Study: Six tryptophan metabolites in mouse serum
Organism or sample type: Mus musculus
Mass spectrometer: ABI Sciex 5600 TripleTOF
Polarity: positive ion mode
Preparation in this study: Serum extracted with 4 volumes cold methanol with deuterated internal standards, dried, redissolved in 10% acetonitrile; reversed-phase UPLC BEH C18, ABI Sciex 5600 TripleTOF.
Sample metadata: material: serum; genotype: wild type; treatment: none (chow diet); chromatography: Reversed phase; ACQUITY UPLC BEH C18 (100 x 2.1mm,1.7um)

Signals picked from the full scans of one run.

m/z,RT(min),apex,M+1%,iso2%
823.598,18.17,7.0e2,-,-
498.278,18.17,7.0e2,-,-
421.228,18.17,6.9e2,-,-
969.729,18.17,6.8e2,-,-
821.538,18.17,6.8e2,-,-
479.369,18.17,6.7e2,-,-
373.214,18.17,6.5e2,-,-
441.297,18.17,6.4e2,-,-
320.162,18.17,6.3e2,-,-
706.455,18.17,5.7e2,-,-
829.607,18.17,5.4e2,-,-
815.549,18.17,5.2e2,-,-
817.642,18.17,5.2e2,-,-
475.374,18.17,4.7e2,-,-
369.349,18.22,1.6e3,-,-
545.397,18.22,1.1e3,-,-
441.206,18.22,8.6e2,-,-
509.380,18.22,8.5e2,-,-
575.498,18.22,7.9e2,-,-
760.573,18.22,7.6e2,-,-
561.406,18.22,6.0e2,-,-
297.277,18.22,5.3e2,-,-
797.586,18.22,5.1e2,-,-
869.641,18.22,5.1e2,-,-
777.616,18.22,4.6e2,-,-
680.472,18.22,4.1e2,-,-
741.949,18.22,3.8e2,-,-
440.310,18.26,1.5e3,-,-
418.328,18.26,1.1e3,-,-
589.428,18.26,5.8e2,-,-
540.442,18.26,5.7e2,-,-
501.373,18.30,2.8e3,29,-
383.328,18.30,1.3e3,-,-
496.416,18.30,1.2e3,40,-
287.256,18.35,7.1e2,-,-
469.323,18.35,4.2e2,-,-
544.336,18.35,3.5e2,-,-
678.463,18.39,2.0e3,38,-
308.293,18.39,2.0e3,-,-
413.320,18.39,1.5e3,-,-
